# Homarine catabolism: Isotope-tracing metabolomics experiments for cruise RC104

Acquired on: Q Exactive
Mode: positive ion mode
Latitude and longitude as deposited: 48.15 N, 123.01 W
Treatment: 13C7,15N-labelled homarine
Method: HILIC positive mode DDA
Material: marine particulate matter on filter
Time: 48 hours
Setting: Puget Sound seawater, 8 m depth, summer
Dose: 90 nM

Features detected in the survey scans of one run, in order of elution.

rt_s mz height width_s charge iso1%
620 817.075 3.2e4 21 - -
620 662.058 3.1e4 11 - -
622 552.558 5.8e4 22 - -
622 658.065 4.7e4 21 - -
622 131.081 4.6e4 5 - -
622 712.566 4.4e4 23 - -
622 262.145 4.4e4 20 - -
622 495.062 3.8e4 25 - -
622 503.050 3.6e4 59 - -
622 132.076 3.4e4 7 - -
622 88.040 3.3e4 6 - -
622 340.122 3.3e4 13 - -
622 823.066 2.7e4 32 - -
622 238.149 2.4e4 17 - -
622 237.090 2.1e4 16 - -
623 417.554 5.5e4 31 - -
623 557.052 5.2e4 44 - -
623 873.572 4.0e4 15 - -
623 115.059 2.4e4 11 - -
623 107.087 1.5e4 10 - -
624 337.051 6.3e4 37 - -
624 716.024 4.9e4 23 - -
624 389.056 4.8e4 48 - -
624 101.071 4.8e4 22 - -
624 713.565 4.7e4 26 - -
624 558.050 3.4e4 17 - -
624 550.561 3.0e4 14 - -
624 367.547 2.4e4 18 - -
624 743.094 2.3e4 28 - -
625 604.064 6.3e4 35 - -
625 450.047 6.1e4 27 - -
625 553.557 4.2e4 20 - -
625 185.128 3.7e4 14 - -
625 230.046 2.9e4 37 - -
625 394.048 2.7e4 18 - -
625 722.015 2.7e4 16 - -
625 472.554 2.3e4 22 - -
625 241.154 2.2e4 34 - -
625 473.553 2.0e4 9 - -
625 123.680 1.5e4 9 - -
